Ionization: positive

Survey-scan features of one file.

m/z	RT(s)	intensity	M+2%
578.567	1029	6.4e1	-
622.636	1030	7.7e1	-
592.584	1030	7.3e1	-
634.631	1032	6.7e1	-
580.589	1032	7.1e1	-
580.580	1033	6.7e1	-
590.573	1033	6.3e1	-
596.619	1034	6.2e1	-
620.616	1034	6.7e1	-
618.596	1035	7.3e1	-
596.612	1038	6.3e1	-
594.604	1040	7.9e1	-
566.574	1040	7.2e1	-
610.625	1042	6.5e1	-
338.353	1044	1.1e2	-
566.562	1044	6.3e1	-
634.632	1044	7.1e1	-
608.614	1045	8.0e1	-
580.590	1045	6.6e1	-
606.600	1046	7.9e1	-
608.612	1048	7.7e1	-
594.601	1048	6.6e1	-
580.583	1048	6.2e1	-
620.626	1051	7.1e1	-
582.595	1052	6.3e1	-
622.631	1053	7.2e1	-
594.596	1054	6.3e1	-
171.192	1055	2.0e2	-
100.116	1055	1.1e2	-
102.131	1055	8.0e1	-
632.600	1058	6.3e1	-
430.924	1058	1.1e2	-
226.960	1059	1.8e2	-
158.972	1059	9.0e1	-
362.937	1059	6.6e1	-
632.610	1060	7.1e1	-
265.973	1061	7.2e1	-
430.925	1062	9.3e1	-
622.628	1062	7.3e1	-
618.601	1062	7.2e1	-
362.941	1062	6.3e1	-
620.613	1063	6.9e1	-
648.648	1063	6.5e1	-
634.634	1064	6.4e1	-
636.644	1065	6.8e1	-
607.598	1065	6.3e1	-
590.567	1065	6.3e1	-
103.961	1067	1.0e2	-
582.595	1067	6.6e1	-
610.633	1067	6.6e1	-
144.986	1068	3.5e2	-
146.986	1068	1.8e2	-
139.990	1069	6.2e2	-
449.802	1069	3.6e2	-
142.995	1069	2.4e2	-
486.839	1069	1.3e2	-
451.802	1069	1.1e2	-
458.839	1069	8.3e1	-
112.018	1069	6.6e2	-
184.991	1069	4.0e2	-
149.959	1069	3.9e2	-
303.892	1069	1.5e2	-
115.971	1069	1.1e2	-
102.512	1069	9.2e1	-
304.900	1069	7.6e1	-
299.899	1070	1.9e2	-
143.969	1070	1.8e2	-
213.896	1072	8.9e1	-
241.891	1073	4.8e2	-
282.919	1073	1.2e2	-
239.899	1073	6.3e1	-
254.924	1073	6.2e1	-
131.938	1074	9.0e1	-
158.967	1075	3.2e2	-
201.015	1076	1.0e2	-
110.022	1076	2.2e2	-
182.989	1077	2.4e2	-
128.957	1077	1.5e2	-
408.800	1077	7.8e1	-
159.974	1078	6.4e1	-
258.894	1079	1.9e2	-
130.972	1079	1.8e2	-
111.983	1079	1.1e2	-
147.974	1079	6.8e1	-
154.998	1079	2.2e2	-
139.970	1079	9.6e1	-
142.968	1080	8.3e1	-
141.960	1081	7.1e2	-
287.897	1082	1.2e2	-
114.973	1082	6.2e1	-
363.802	1083	6.8e1	-
113.965	1084	6.0e2	-
186.968	1084	6.4e1	-
246.871	1087	1.7e2	-
159.977	1087	7.5e1	-
128.959	1091	8.0e1	-
155.005	1095	6.7e1	-
158.967	1097	1.1e2	-
113.969	1125	1.0e2	-
